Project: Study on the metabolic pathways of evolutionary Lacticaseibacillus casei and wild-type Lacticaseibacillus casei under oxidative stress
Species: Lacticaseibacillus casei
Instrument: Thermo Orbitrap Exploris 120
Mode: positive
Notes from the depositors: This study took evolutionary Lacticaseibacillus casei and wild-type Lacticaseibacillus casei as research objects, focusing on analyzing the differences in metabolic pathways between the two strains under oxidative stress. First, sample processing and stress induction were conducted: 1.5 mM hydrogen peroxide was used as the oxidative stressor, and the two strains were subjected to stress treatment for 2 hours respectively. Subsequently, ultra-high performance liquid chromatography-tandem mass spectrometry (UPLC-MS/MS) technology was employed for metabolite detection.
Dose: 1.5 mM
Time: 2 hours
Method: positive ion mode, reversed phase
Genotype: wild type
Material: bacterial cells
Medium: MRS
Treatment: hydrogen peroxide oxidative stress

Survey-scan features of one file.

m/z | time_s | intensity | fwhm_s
879.549 | 384 | 2.2e6 | 13
728.971 | 384 | 2.0e6 | 12
739.962 | 384 | 7.6e6 | 13
737.484 | 385 | 1.1e7 | 12
759.999 | 385 | 9.2e6 | 12
693.458 | 385 | 6.1e6 | 11
715.973 | 385 | 6.0e6 | 11
718.450 | 385 | 4.6e6 | 12
671.445 | 385 | 4.1e6 | 8
762.979 | 385 | 4.0e6 | 11
855.060 | 385 | 3.1e6 | 13
835.524 | 385 | 2.7e6 | 12
649.430 | 385 | 1.9e6 | 7
674.423 | 385 | 2.0e6 | 11
877.073 | 385 | 2.3e6 | 13
879.048 | 385 | 2.2e6 | 11
336.326 | 385 | 2.2e6 | 3
857.536 | 385 | 2.2e6 | 13
832.545 | 386 | 3.8e6 | 13
789.020 | 386 | 3.7e6 | 13
813.009 | 386 | 3.4e6 | 12
854.558 | 386 | 3.1e6 | 14
688.521 | 386 | 2.7e6 | 2
876.571 | 386 | 2.4e6 | 13
718.953 | 386 | 2.4e6 | 15
671.947 | 386 | 2.3e6 | 11
694.462 | 386 | 2.2e6 | 8
695.936 | 386 | 4.3e6 | 13
767.007 | 386 | 3.5e6 | 13
673.923 | 386 | 3.1e6 | 10
857.035 | 386 | 2.6e6 | 12
810.531 | 387 | 4.0e6 | 12
651.910 | 387 | 1.9e6 | 10
788.518 | 387 | 4.3e6 | 13
214.216 | 387 | 2.0e6 | 2
644.495 | 387 | 3.4e6 | 3
502.344 | 387 | 3.2e6 | 4
457.287 | 388 | 5.1e6 | 4
600.468 | 388 | 4.7e6 | 3
605.424 | 388 | 2.0e6 | 3
744.492 | 389 | 3.5e6 | 14
746.970 | 389 | 3.1e6 | 13
791.497 | 389 | 3.0e6 | 12
556.442 | 389 | 6.5e6 | 2
561.397 | 389 | 3.2e6 | 2
835.022 | 389 | 3.0e6 | 13
768.983 | 390 | 3.4e6 | 12
744.994 | 390 | 3.1e6 | 12
789.522 | 390 | 2.1e6 | 13
512.416 | 390 | 7.0e6 | 3
517.371 | 390 | 4.2e6 | 2
790.996 | 390 | 3.7e6 | 12
679.548 | 390 | 2.9e6 | 20
700.466 | 390 | 2.5e6 | 13
299.258 | 391 | 1.0e7 | 6
468.389 | 391 | 6.6e6 | 2
473.345 | 391 | 3.7e6 | 3
342.228 | 391 | 2.3e6 | 2
766.505 | 391 | 3.9e6 | 13
722.479 | 391 | 3.2e6 | 13
747.472 | 391 | 2.5e6 | 12
424.363 | 392 | 5.1e6 | 2
452.395 | 392 | 1.9e6 | 2
429.319 | 392 | 4.1e6 | 3
688.609 | 392 | 5.8e6 | 49
760.585 | 392 | 4.2e6 | 80
380.337 | 392 | 4.0e6 | 2
385.292 | 392 | 3.5e6 | 3
363.311 | 392 | 2.6e6 | 2
341.266 | 392 | 2.5e6 | 3
724.957 | 392 | 2.4e6 | 12
319.284 | 392 | 2.4e6 | 2
336.311 | 392 | 2.2e6 | 3
408.368 | 392 | 1.9e6 | 3
700.968 | 392 | 2.1e6 | 12
414.381 | 393 | 7.8e6 | 26
761.589 | 393 | 2.1e6 | 57
693.564 | 393 | 1.3e7 | 32
689.612 | 393 | 2.7e6 | 40
716.640 | 393 | 2.2e6 | 28
702.944 | 393 | 2.1e6 | 13
798.593 | 396 | 2.0e6 | 4
642.443 | 396 | 1.9e6 | 5
961.100 | 396 | 2.1e6 | 7
917.074 | 397 | 3.2e6 | 12
939.589 | 397 | 2.3e6 | 10
939.087 | 398 | 2.4e6 | 10
937.112 | 398 | 2.2e6 | 10
622.907 | 398 | 2.5e6 | 4
754.568 | 398 | 2.2e6 | 5
892.584 | 399 | 4.0e6 | 12
620.430 | 399 | 3.0e6 | 4
917.577 | 399 | 3.5e6 | 11
936.610 | 399 | 2.3e6 | 11
873.048 | 399 | 4.2e6 | 13
961.603 | 399 | 1.8e6 | 10
914.597 | 399 | 3.7e6 | 10
895.061 | 400 | 3.9e6 | 11
73.065 | 400 | 4.3e6 | 2
598.416 | 400 | 4.2e6 | 5
